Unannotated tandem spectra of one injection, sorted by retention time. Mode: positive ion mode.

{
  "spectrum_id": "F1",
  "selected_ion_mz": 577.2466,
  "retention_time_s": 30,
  "mzs": [148.0605, 155.1161, 183.1123, 200.1386, 201.1433, 228.1339, 235.0909, 284.1244, 343.1633, 575.3099],
  "intensities": [0.15, 0.15, 0.23, 1.00, 0.20, 0.33, 0.12, 0.14, 0.20, 0.19]
}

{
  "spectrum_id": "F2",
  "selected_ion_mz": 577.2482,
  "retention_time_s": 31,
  "mzs": [86.0949, 141.1001, 148.0598, 155.1176, 183.1122, 200.1382, 201.1419, 228.1360, 343.1599, 350.1196],
  "intensities": [0.09, 0.09, 0.21, 0.18, 0.16, 1.00, 0.09, 0.33, 0.10, 0.10]
}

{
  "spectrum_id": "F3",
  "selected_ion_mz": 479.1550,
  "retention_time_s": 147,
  "mzs": [86.0964, 240.1397, 479.1522],
  "intensities": [0.02, 0.02, 1.00]
}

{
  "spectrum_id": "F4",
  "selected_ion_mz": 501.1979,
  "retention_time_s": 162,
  "mzs": [203.1017, 261.1297, 305.1583, 307.0808, 349.1831, 351.1051, 393.2095, 394.2050, 413.1404, 501.1974],
  "intensities": [0.09, 0.10, 0.10, 0.14, 0.10, 0.11, 0.62, 0.09, 0.13, 1.00]
}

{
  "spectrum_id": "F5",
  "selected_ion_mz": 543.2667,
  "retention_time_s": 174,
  "mzs": [70.0657, 110.0707, 138.0915, 195.0867, 279.1337, 280.1367, 336.2026, 403.0961, 439.1585, 510.1967],
  "intensities": [0.17, 0.36, 0.18, 0.16, 1.00, 0.19, 0.23, 0.30, 0.24, 0.15]
}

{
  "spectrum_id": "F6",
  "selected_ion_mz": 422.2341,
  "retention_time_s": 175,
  "mzs": [84.0812, 119.0479, 129.1022, 136.0756, 137.0783, 155.1173, 216.1341, 228.1342, 287.1709, 299.1389],
  "intensities": [0.07, 0.14, 0.41, 1.00, 0.09, 0.06, 0.15, 0.07, 0.08, 0.11]
}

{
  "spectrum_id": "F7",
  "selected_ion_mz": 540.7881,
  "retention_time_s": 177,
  "mzs": [124.0757, 138.0906, 156.0751, 344.0591, 372.0525, 385.0872, 390.0647, 403.0954, 404.0970, 407.0925],
  "intensities": [0.16, 0.53, 0.08, 0.06, 0.09, 0.11, 0.21, 1.00, 0.14, 0.21]
}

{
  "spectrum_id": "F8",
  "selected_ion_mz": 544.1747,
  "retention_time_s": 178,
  "mzs": [124.0756, 138.0909, 139.0936, 168.0655, 372.0544, 385.0846, 390.0645, 403.0953, 404.0982, 407.0909],
  "intensities": [0.17, 0.55, 0.06, 0.07, 0.09, 0.13, 0.18, 1.00, 0.24, 0.20]
}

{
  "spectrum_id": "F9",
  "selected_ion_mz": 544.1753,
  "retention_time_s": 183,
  "mzs": [124.0733, 129.1033, 138.0908, 168.0645, 372.0551, 385.0872, 390.0633, 403.0949, 404.0988, 407.0899],
  "intensities": [0.07, 0.07, 0.68, 0.08, 0.12, 0.11, 0.24, 1.00, 0.24, 0.21]
}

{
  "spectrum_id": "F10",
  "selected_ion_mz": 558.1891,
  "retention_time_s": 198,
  "mzs": [124.0760, 129.1020, 136.0759, 138.0908, 182.0804, 238.0167, 385.0868, 403.0960, 404.0976, 421.1062],
  "intensities": [0.09, 0.07, 0.05, 0.13, 0.06, 0.05, 0.13, 1.00, 0.28, 0.12]
}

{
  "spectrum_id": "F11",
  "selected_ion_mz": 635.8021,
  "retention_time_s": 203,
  "mzs": [120.0798, 129.1020, 136.0757, 176.1048, 203.1195, 221.1280, 222.1315, 249.1213, 260.1440, 260.1941],
  "intensities": [0.23, 0.29, 0.09, 0.14, 0.08, 1.00, 0.12, 0.22, 0.08, 0.11]
}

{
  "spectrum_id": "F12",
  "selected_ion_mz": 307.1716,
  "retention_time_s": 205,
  "mzs": [89.0600, 124.0736, 133.0843, 136.0752, 137.0782, 138.0895, 152.0688, 164.0703, 165.0753, 182.0823],
  "intensities": [0.03, 0.04, 0.03, 0.57, 0.03, 0.39, 0.11, 1.00, 0.04, 0.05]
}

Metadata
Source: Homo sapiens
MS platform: maXis
Preparation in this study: Feces extracted in 50% MeOH with sulfamethazine, diluted 10x, C18 reversed-phase UHPLC on a Bruker maXis Impact QTOF.
Extract: 50% methanol
Treatment: with buffer
Clinical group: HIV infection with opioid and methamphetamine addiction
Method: C18 RP-UHPLC, Bruker maXis Impact
Material: feces
Dataset: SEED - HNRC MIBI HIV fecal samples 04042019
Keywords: CMI, SEED, HIV, fecal, Human
